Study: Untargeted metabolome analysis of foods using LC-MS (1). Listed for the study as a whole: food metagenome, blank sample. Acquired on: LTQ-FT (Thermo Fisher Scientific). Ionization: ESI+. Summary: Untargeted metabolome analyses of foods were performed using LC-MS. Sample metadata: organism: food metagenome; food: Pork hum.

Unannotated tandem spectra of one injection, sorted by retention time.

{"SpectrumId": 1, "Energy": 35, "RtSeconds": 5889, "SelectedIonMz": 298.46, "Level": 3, "mass": [280.31, 273.24, 249.36, 182.39], "int": [1000, 48, 22, 29]}

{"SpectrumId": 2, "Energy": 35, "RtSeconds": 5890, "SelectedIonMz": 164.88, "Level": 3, "mass": [146.90, 137.04, 128.82, 82.77], "int": [1000, 46, 304, 62]}

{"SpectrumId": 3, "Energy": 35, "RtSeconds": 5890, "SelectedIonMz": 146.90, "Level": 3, "mass": [129.14, 68.90], "int": [289, 1000]}

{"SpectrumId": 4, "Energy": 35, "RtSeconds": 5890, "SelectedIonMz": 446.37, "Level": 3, "mass": [430.50, 292.43], "int": [26, 1000]}

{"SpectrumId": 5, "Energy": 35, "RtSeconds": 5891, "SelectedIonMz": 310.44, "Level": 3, "mass": [292.44, 94.91], "int": [1000, 391]}

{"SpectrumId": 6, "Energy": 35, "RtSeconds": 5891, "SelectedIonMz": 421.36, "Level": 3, "mass": [267.40, 266.31], "int": [1000, 139]}

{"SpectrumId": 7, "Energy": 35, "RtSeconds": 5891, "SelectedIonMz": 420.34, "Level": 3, "mass": [267.23, 266.29], "int": [33, 1000]}

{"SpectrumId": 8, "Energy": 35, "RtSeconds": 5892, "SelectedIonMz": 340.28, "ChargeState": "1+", "mass": [322.26, 304.31, 298.40, 280.32, 263.30, 262.13, 245.30, 221.10, 207.28, 193.13, 189.19, 182.13, 179.23, 175.20, 163.17, 160.99, 154.03, 135.13], "int": [1000, 103, 844, 528, 803, 78, 486, 69, 98, 88, 151, 99, 68, 123, 100, 88, 152, 92]}

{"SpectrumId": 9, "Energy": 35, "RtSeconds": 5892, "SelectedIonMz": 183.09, "mass": [164.91, 146.89, 128.90], "int": [1000, 456, 80]}

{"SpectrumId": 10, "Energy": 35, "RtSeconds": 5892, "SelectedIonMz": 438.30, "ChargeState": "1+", "mass": [421.32, 420.56, 383.32, 285.43, 284.29], "int": [1000, 312, 23, 206, 59]}

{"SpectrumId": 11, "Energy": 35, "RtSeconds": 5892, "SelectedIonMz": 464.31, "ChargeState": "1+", "mass": [448.24, 423.29, 421.36, 311.43, 310.40, 294.26], "int": [1000, 498, 74, 52, 61, 22]}

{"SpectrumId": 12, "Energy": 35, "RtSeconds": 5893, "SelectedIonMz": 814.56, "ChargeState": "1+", "mass": [797.44, 796.75, 795.35, 783.48, 757.10, 690.36, 679.60, 532.82, 495.39, 324.25, 283.12], "int": [129, 1000, 149, 417, 88, 234, 118, 51, 115, 46, 38]}

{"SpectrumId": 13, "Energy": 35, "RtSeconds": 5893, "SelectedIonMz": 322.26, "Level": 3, "mass": [305.00, 304.32, 302.32, 280.77, 280.14, 263.30, 262.64, 253.44, 245.32, 207.24, 184.13, 169.01, 165.24, 147.27, 137.11, 125.49], "int": [33, 1000, 133, 51, 683, 928, 343, 143, 263, 40, 36, 26, 93, 106, 31, 28]}

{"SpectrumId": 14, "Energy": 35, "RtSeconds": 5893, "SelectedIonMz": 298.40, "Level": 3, "mass": [280.39, 189.09, 183.36, 147.21], "int": [1000, 46, 26, 40]}

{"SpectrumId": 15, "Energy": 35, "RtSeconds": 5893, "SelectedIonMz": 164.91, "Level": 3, "mass": [146.87, 128.99], "int": [1000, 155]}

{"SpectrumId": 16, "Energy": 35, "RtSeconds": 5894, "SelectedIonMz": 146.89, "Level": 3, "mass": [82.69, 68.74], "int": [168, 1000]}

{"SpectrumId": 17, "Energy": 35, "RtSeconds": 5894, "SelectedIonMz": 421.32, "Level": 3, "mass": [267.38, 266.30], "int": [1000, 132]}

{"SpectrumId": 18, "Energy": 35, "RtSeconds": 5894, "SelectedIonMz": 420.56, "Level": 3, "mass": [267.33, 266.29], "int": [362, 1000]}

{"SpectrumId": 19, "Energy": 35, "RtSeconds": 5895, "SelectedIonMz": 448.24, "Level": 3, "mass": [293.26, 292.28, 168.74], "int": [291, 1000, 610]}

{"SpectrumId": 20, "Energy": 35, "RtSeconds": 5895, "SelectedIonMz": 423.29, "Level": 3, "mass": [418.02, 154.88], "int": [709, 1000]}

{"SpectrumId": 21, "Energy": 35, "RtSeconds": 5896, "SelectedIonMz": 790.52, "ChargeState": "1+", "mass": [772.43, 754.45, 736.32, 672.40, 654.41, 649.72, 632.48, 631.80, 614.52, 613.82, 531.69, 491.49, 476.86, 283.68, 277.23], "int": [440, 1000, 143, 289, 219, 84, 135, 157, 47, 258, 99, 122, 48, 37, 59]}

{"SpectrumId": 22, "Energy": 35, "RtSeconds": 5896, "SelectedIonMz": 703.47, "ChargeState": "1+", "mass": [686.42, 685.33, 675.63, 672.34, 657.66, 591.53, 587.55, 573.57, 563.64, 554.64, 503.25, 465.51, 409.31, 391.51, 351.39, 348.52, 335.46, 317.55], "int": [249, 1000, 141, 190, 140, 130, 255, 150, 137, 144, 211, 167, 184, 198, 383, 156, 314, 314]}

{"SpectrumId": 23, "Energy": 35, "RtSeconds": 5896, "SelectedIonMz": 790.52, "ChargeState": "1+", "mass": [774.50, 773.45, 772.44, 755.30, 754.29, 737.21, 730.01, 673.37, 672.46, 655.50, 646.47, 633.40, 632.60, 631.73, 540.98, 437.40, 353.15, 283.37], "int": [244, 1000, 46, 246, 215, 55, 34, 141, 60, 331, 44, 43, 68, 44, 39, 59, 47, 45]}

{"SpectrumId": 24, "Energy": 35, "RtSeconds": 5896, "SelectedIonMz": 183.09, "mass": [165.00, 146.94, 128.88], "int": [1000, 504, 94]}

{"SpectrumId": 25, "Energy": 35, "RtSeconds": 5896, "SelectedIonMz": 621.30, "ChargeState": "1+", "mass": [603.44, 602.66, 586.46, 585.35, 546.14, 543.71, 534.35, 518.19, 438.98, 413.24, 411.68, 377.20, 369.36, 360.93, 339.46, 322.12, 241.03, 203.22], "int": [1000, 354, 165, 408, 62, 96, 177, 101, 87, 101, 425, 86, 59, 87, 119, 225, 103, 97]}

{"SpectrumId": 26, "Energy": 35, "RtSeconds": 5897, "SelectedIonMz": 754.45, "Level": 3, "mass": [613.92, 613.32, 538.92, 491.23], "int": [1000, 867, 95, 266]}

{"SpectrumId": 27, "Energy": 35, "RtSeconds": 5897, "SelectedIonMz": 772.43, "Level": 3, "mass": [754.62, 736.61, 631.54, 601.58, 515.58], "int": [851, 117, 1000, 97, 209]}

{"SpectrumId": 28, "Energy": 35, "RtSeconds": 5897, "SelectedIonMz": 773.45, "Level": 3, "mass": [755.69, 632.32, 558.75, 505.32, 432.88, 333.11], "int": [1000, 708, 123, 52, 227, 36]}

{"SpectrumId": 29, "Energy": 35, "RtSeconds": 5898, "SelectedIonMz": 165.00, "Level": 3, "mass": [146.94, 129.03, 110.94, 68.80], "int": [1000, 185, 51, 26]}

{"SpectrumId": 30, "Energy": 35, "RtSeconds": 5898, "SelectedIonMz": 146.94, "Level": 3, "mass": [133.86, 128.92, 110.78, 69.00], "int": [263, 270, 118, 1000]}

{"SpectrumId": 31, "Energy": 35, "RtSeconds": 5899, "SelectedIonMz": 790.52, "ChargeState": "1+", "mass": [773.44, 772.35, 754.97, 754.32, 736.31, 732.65, 672.23, 654.52, 632.25, 631.39, 614.56, 613.63, 531.78, 507.34, 491.32, 379.20, 308.44, 277.85], "int": [31, 1000, 24, 415, 190, 27, 356, 417, 130, 54, 47, 134, 26, 20, 54, 21, 25, 28]}

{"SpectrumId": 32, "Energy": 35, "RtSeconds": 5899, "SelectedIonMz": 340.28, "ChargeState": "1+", "mass": [323.35, 322.26, 305.33, 299.42, 298.41, 281.37, 280.31, 264.24, 263.24, 246.23, 245.22, 217.29, 190.12, 179.10, 165.09, 163.16, 161.03, 133.07], "int": [1000, 338, 54, 314, 219, 224, 207, 382, 458, 236, 292, 48, 60, 45, 59, 67, 49, 43]}

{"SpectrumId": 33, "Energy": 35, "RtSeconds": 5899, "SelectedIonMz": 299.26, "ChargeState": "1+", "mass": [298.94, 281.19, 263.22, 245.14, 239.09, 221.46, 199.13, 184.94, 165.20, 154.93], "int": [76, 1000, 84, 67, 24, 33, 26, 33, 29, 33]}

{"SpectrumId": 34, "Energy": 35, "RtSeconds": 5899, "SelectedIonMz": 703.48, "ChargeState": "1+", "mass": [685.64, 684.94, 669.37, 636.45, 612.10, 603.62, 591.47, 589.36, 573.47, 562.00, 547.56, 545.52, 408.38, 399.74, 373.12, 333.36, 317.48, 190.98], "int": [421, 428, 201, 369, 346, 399, 508, 498, 532, 528, 365, 875, 651, 273, 1000, 650, 301, 276]}

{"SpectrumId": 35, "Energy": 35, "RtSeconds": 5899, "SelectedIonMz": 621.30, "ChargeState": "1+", "mass": [603.30, 574.29, 572.72, 509.31, 495.45, 480.39, 473.27, 440.32, 365.11, 356.13, 351.27, 341.34, 333.54, 239.05, 235.09], "int": [1000, 101, 208, 50, 126, 171, 102, 78, 141, 449, 174, 49, 147, 86, 180]}

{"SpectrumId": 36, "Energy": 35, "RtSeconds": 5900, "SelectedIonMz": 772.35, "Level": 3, "mass": [632.24, 631.54], "int": [170, 1000]}

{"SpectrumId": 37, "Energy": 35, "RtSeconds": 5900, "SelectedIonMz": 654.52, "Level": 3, "mass": [574.84, 556.83, 392.58, 374.44, 336.33, 318.32, 238.17], "int": [314, 777, 1000, 696, 965, 814, 138]}

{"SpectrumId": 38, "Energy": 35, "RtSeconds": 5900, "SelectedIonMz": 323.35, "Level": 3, "mass": [305.22, 281.48, 276.95, 267.15, 264.07, 245.98, 235.29, 207.36, 183.07, 135.04, 107.08], "int": [351, 131, 289, 96, 1000, 150, 71, 67, 225, 214, 58]}

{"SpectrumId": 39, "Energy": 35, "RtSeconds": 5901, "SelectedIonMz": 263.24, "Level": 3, "mass": [245.31, 190.48, 181.16, 95.01], "int": [329, 1000, 251, 256]}

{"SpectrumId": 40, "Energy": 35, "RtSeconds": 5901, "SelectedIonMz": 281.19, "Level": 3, "mass": [263.29, 245.40, 239.29, 235.07, 210.76, 179.03, 169.17, 73.65], "int": [1000, 608, 228, 513, 625, 418, 425, 145]}

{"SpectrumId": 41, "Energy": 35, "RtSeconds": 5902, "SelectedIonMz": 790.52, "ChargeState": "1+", "mass": [773.34, 772.40, 771.69, 754.44, 736.58, 672.36, 654.60, 632.37, 631.54, 614.37, 613.41, 531.56, 491.40], "int": [22, 1000, 62, 836, 57, 286, 432, 145, 122, 84, 138, 57, 69]}

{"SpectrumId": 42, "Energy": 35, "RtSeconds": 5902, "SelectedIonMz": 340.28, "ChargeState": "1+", "mass": [325.15, 323.24, 322.22, 305.27, 299.29, 298.38, 281.35, 280.20, 264.28, 263.19, 246.27, 245.32, 196.99, 184.09, 175.23, 161.08, 154.06, 147.08], "int": [49, 1000, 301, 74, 353, 253, 314, 109, 508, 387, 245, 235, 42, 46, 69, 60, 46, 63]}

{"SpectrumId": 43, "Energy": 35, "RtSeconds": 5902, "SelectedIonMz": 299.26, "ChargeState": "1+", "mass": [299.25, 283.17, 281.18, 263.24, 241.47], "int": [37, 28, 1000, 183, 21]}

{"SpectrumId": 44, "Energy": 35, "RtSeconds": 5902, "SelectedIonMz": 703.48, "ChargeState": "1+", "mass": [686.86, 685.72, 671.73, 633.33, 604.33, 589.23, 579.65, 572.94, 563.43, 504.35, 503.46, 464.27, 459.50, 409.43, 389.31, 352.87, 335.40, 317.37], "int": [201, 737, 173, 187, 218, 172, 218, 151, 135, 190, 409, 194, 271, 219, 185, 164, 275, 1000]}

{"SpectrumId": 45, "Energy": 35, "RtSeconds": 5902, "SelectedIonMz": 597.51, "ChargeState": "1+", "mass": [581.39, 579.49, 566.25, 561.52, 556.38, 553.06, 473.41, 465.36, 393.51, 371.32, 327.12, 298.80, 281.40, 263.25, 245.39, 228.67], "int": [712, 120, 580, 337, 1000, 400, 117, 314, 430, 194, 228, 107, 785, 484, 260, 98]}

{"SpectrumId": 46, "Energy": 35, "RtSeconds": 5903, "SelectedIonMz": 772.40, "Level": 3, "mass": [754.51, 631.55, 613.72, 497.81, 228.22], "int": [1000, 765, 398, 70, 169]}

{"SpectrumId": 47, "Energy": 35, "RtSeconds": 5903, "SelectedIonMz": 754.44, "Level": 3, "mass": [736.31, 613.64, 491.77, 334.27, 264.08], "int": [336, 1000, 84, 70, 85]}

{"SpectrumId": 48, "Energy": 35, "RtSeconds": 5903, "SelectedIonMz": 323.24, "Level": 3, "mass": [305.36, 295.33, 287.08, 280.47, 264.27, 247.20, 206.45, 165.24, 125.08, 121.24, 109.03], "int": [1000, 103, 735, 433, 430, 477, 442, 201, 491, 601, 94]}

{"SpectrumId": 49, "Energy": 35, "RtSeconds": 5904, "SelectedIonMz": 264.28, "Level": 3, "mass": [246.35, 218.26, 163.19, 162.08, 152.13, 148.71, 140.95, 123.07, 120.03, 65.05], "int": [1000, 117, 111, 262, 257, 117, 188, 199, 48, 94]}

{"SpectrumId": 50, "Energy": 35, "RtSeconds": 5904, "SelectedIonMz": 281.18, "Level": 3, "mass": [263.23, 262.21, 245.20, 235.38, 216.98, 135.15, 82.90], "int": [1000, 228, 83, 55, 207, 105, 130]}

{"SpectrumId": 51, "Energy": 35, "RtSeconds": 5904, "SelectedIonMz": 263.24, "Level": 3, "mass": [245.44, 203.23, 177.06, 166.91, 112.64, 68.16], "int": [1000, 99, 582, 319, 333, 279]}

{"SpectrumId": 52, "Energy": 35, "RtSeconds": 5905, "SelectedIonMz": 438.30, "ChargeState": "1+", "mass": [420.33, 395.10, 284.36, 266.35], "int": [1000, 32, 277, 39]}

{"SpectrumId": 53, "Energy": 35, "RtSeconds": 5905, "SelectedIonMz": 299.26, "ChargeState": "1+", "mass": [298.97, 281.14, 263.14, 211.17], "int": [28, 1000, 172, 30]}

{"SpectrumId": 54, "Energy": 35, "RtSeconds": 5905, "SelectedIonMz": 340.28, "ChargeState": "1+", "mass": [323.39, 322.37, 305.25, 299.34, 298.42, 281.38, 280.22, 264.31, 263.19, 246.25, 245.20, 195.95, 184.09, 162.11, 154.12, 133.20, 129.26, 121.99], "int": [1000, 554, 176, 498, 389, 513, 301, 759, 700, 337, 224, 75, 83, 73, 68, 99, 78, 71]}

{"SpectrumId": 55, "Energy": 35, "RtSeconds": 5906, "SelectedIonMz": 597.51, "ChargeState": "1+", "mass": [580.56, 579.23, 551.00, 544.59, 521.56, 516.15, 511.29, 507.96, 501.01, 425.42, 415.27, 326.82, 299.10, 283.41, 281.22, 263.28, 251.07, 245.21], "int": [90, 1000, 53, 87, 62, 171, 95, 59, 158, 155, 140, 78, 338, 69, 949, 436, 85, 59]}

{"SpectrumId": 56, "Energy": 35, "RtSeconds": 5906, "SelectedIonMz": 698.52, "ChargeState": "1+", "mass": [627.63, 575.54, 562.31, 536.67, 525.46, 487.78, 391.54, 383.39, 359.32, 337.41, 257.07], "int": [1000, 489, 409, 525, 614, 396, 612, 265, 235, 727, 402]}

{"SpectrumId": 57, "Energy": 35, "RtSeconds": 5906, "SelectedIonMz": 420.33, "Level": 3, "mass": [266.32], "int": [1000]}

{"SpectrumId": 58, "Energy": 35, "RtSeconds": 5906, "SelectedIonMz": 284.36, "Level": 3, "mass": [281.16, 266.35, 240.80, 97.77], "int": [100, 1000, 79, 86]}

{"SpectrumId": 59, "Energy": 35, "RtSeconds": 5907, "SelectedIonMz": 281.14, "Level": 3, "mass": [263.31, 234.96, 220.72, 211.20, 194.96, 184.85, 183.11, 176.96, 151.22, 105.15, 92.80, 71.41], "int": [1000, 212, 48, 431, 106, 137, 324, 61, 109, 325, 43, 52]}

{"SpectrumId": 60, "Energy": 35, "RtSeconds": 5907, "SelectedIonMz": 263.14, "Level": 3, "mass": [245.23, 193.00, 188.80, 175.00, 134.97, 111.86], "int": [1000, 85, 74, 163, 152, 74]}

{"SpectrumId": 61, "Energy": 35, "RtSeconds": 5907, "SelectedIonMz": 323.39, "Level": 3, "mass": [305.40, 295.29, 281.25, 264.44, 263.21, 246.18, 241.19, 222.49, 194.35, 183.16, 179.21, 165.82, 164.04, 157.09, 149.08, 148.09, 146.75, 136.98], "int": [457, 81, 447, 1000, 133, 128, 47, 193, 82, 122, 108, 35, 120, 42, 93, 60, 36, 237]}

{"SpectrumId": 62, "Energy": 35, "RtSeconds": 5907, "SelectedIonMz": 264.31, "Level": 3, "mass": [246.30, 208.01, 165.83, 164.24, 161.19, 152.04, 149.21, 148.28, 142.43, 138.11, 134.07, 133.01, 128.10, 122.13, 111.21, 109.09, 99.11, 81.82], "int": [1000, 60, 47, 78, 115, 47, 74, 106, 83, 64, 67, 49, 89, 47, 92, 125, 52, 88]}

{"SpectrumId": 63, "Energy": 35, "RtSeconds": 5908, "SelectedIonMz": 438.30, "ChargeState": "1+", "mass": [420.35, 395.12, 284.39, 266.39], "int": [1000, 23, 269, 37]}

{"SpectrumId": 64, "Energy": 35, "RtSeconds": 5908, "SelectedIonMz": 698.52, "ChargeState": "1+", "mass": [680.72, 668.01, 663.62, 661.54, 654.54, 645.59, 642.29, 627.43, 606.08, 578.43, 545.05, 501.24, 452.48, 429.28, 417.08, 405.41, 319.19, 200.97], "int": [187, 236, 374, 303, 184, 1000, 265, 517, 215, 462, 151, 241, 213, 193, 233, 310, 232, 532]}

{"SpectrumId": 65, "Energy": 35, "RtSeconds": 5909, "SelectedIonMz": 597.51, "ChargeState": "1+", "mass": [579.51, 566.10, 561.47, 547.40, 541.27, 526.37, 446.50, 416.55, 376.34, 352.77, 342.39, 317.44, 315.61, 299.19, 281.32, 265.60, 263.31, 245.30], "int": [1000, 44, 99, 53, 99, 51, 96, 276, 61, 36, 54, 259, 37, 157, 419, 105, 300, 38]}

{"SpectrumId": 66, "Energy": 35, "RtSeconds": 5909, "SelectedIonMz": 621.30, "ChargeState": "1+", "mass": [603.49, 602.58, 544.86, 533.99, 459.88, 441.69, 440.97, 361.68, 312.13, 310.55, 303.45, 285.05, 227.11], "int": [388, 1000, 122, 309, 223, 116, 100, 675, 914, 458, 296, 973, 450]}

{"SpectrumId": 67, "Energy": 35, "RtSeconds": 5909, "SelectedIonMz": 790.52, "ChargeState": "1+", "mass": [774.31, 773.48, 772.47, 755.30, 737.58, 672.57, 671.70, 665.61, 655.63, 654.60, 633.40, 615.49, 614.61, 532.30, 531.69, 492.36, 439.38, 283.33], "int": [129, 1000, 351, 654, 108, 99, 71, 68, 366, 355, 150, 77, 266, 104, 58, 121, 78, 110]}

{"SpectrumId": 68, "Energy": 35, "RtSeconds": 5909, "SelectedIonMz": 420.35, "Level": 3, "mass": [266.30], "int": [1000]}

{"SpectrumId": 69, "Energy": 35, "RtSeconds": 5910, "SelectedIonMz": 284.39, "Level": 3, "mass": [266.44, 240.24, 203.36, 112.19, 96.89], "int": [1000, 390, 30, 62, 55]}

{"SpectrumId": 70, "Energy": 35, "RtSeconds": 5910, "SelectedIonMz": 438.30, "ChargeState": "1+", "mass": [420.31, 395.15, 284.31, 266.41], "int": [1000, 24, 288, 43]}

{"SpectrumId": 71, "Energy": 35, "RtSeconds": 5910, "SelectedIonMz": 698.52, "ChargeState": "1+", "mass": [681.67, 680.05, 648.93, 548.96, 537.36, 535.40, 531.57, 498.31, 441.03, 427.15, 371.16], "int": [967, 1000, 682, 79, 438, 154, 377, 985, 70, 346, 401]}

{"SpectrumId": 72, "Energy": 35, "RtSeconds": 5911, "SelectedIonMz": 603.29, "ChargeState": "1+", "mass": [592.40, 585.43, 565.25, 552.91, 529.49, 512.33, 441.68, 441.03, 361.35, 343.44, 326.31, 324.24, 317.20, 299.26, 287.25, 269.23, 259.26, 189.24], "int": [138, 1000, 69, 149, 84, 100, 115, 104, 664, 56, 63, 221, 163, 178, 549, 328, 102, 58]}

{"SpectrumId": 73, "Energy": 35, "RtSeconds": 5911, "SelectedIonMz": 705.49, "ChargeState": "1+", "mass": [680.32, 631.58, 619.46, 613.54, 604.50, 593.73, 578.28, 559.53, 533.35, 477.29, 427.31, 411.37, 409.59, 354.27, 353.34, 319.41, 317.39, 298.07], "int": [215, 193, 190, 373, 544, 160, 271, 153, 327, 106, 74, 167, 433, 77, 1000, 129, 154, 252]}

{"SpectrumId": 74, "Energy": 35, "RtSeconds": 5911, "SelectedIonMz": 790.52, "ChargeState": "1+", "mass": [774.48, 773.56, 772.46, 755.49, 754.62, 737.36, 673.59, 672.82, 655.96, 655.34, 654.53, 649.92, 633.55, 632.47, 615.73, 614.52, 492.54, 235.11], "int": [260, 1000, 341, 506, 547, 93, 157, 202, 97, 447, 154, 120, 162, 275, 76, 215, 99, 96]}
